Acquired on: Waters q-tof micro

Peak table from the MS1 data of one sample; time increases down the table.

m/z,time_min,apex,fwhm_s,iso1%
903.729,7.54,1.4e3,4,31
901.727,7.55,3.6e3,12,-
808.741,7.55,1.7e3,2,48
927.744,7.55,3.8e3,2,40
888.778,7.55,2.7e3,3,46
859.761,7.55,2.0e3,3,-
943.708,7.56,1.9e3,5,-
1032.838,7.56,6.4e3,2,65
998.821,7.56,1.6e3,2,52
338.342,7.56,4.3e3,28,-
902.730,7.56,2.3e3,7,-
823.691,7.56,1.6e3,1,-
858.752,7.56,1.6e3,6,-
950.810,7.56,1.6e3,3,-
149.024,7.57,4.8e3,80,-
754.693,7.57,3.5e3,2,51
703.619,7.57,1.5e3,2,-
1034.852,7.57,8.7e3,2,57
383.356,7.57,3.3e3,3,31
924.789,7.57,2.8e3,1,-
698.670,7.57,2.3e3,1,-
978.779,7.57,2.1e3,3,-
832.730,7.58,2.9e3,2,79
383.349,7.58,2.3e3,2,-
1004.799,7.58,1.6e3,3,-
1060.865,7.58,1.5e3,4,61
901.719,7.61,1.9e3,3,-
221.227,7.61,2.3e3,3,-
93.070,7.61,2.0e3,3,-
69.070,7.61,1.3e3,3,-
207.211,7.61,3.4e3,2,18
235.241,7.61,1.8e3,2,-
217.195,7.62,8.6e3,3,20
95.086,7.62,5.9e3,3,10
193.195,7.62,5.6e3,3,16
245.226,7.62,5.0e3,3,20
386.378,7.62,4.1e3,3,-
607.486,7.62,3.2e3,2,48
569.529,7.62,2.2e3,1,53
1177.033,7.62,1.8e3,2,-
83.086,7.62,1.8e3,3,-
109.102,7.62,7.6e3,3,13
201.164,7.62,6.1e3,3,15
123.117,7.62,5.9e3,3,-
179.180,7.62,5.8e3,3,19
369.663,7.62,5.5e3,2,-
165.164,7.62,4.6e3,3,17
133.102,7.62,4.0e3,3,-
111.117,7.62,3.5e3,3,-
369.561,7.62,3.5e3,2,-
81.070,7.62,3.1e3,3,-
177.164,7.62,3.0e3,3,-
271.243,7.62,2.8e3,3,-
191.179,7.62,2.6e3,3,-
301.289,7.62,2.2e3,3,18
241.196,7.62,2.1e3,3,-
737.696,7.62,2.0e3,3,56
1177.010,7.62,1.5e3,2,-
229.195,7.62,9.2e3,3,24
273.258,7.62,8.8e3,3,22
247.242,7.62,8.4e3,3,21
205.195,7.62,8.0e3,3,16
121.102,7.62,7.0e3,3,-
313.289,7.62,4.7e3,3,30
261.257,7.62,3.8e3,3,24
299.273,7.62,2.8e3,4,31
107.086,7.62,2.5e3,3,-
875.710,7.62,2.5e3,3,-
235.243,7.62,2.4e3,2,24
231.210,7.62,2.2e3,3,-
119.086,7.62,1.8e3,3,-
125.133,7.62,1.6e3,4,-
159.117,7.62,1.4e3,3,-
285.258,7.63,4.1e3,3,21
151.148,7.63,3.8e3,3,-
137.133,7.63,3.5e3,3,-
97.101,7.63,2.7e3,3,-
163.148,7.63,7.8e3,4,-
326.382,7.63,1.4e3,2,-
845.743,7.64,2.9e3,4,-
714.619,7.64,7.2e3,2,49
719.575,7.65,3.0e3,2,56
930.791,7.66,6.7e3,2,59
663.454,7.66,1.0e4,13,48
902.737,7.66,1.8e3,2,-
983.814,7.66,1.5e3,1,-
856.773,7.67,1.4e3,2,-
575.503,7.67,8.7e3,8,-
911.787,7.67,1.4e3,3,-
913.787,7.67,1.3e3,1,-
998.813,7.68,1.6e3,2,78
287.272,7.68,1.5e3,2,-
928.757,7.69,1.7e3,2,-
862.768,7.69,4.0e3,6,-
576.507,7.69,3.2e3,6,-
930.784,7.69,2.2e3,3,-
832.727,7.69,1.7e3,1,-
1034.849,7.69,1.4e3,1,-
549.483,7.70,2.2e3,5,33
902.728,7.70,1.7e3,3,-
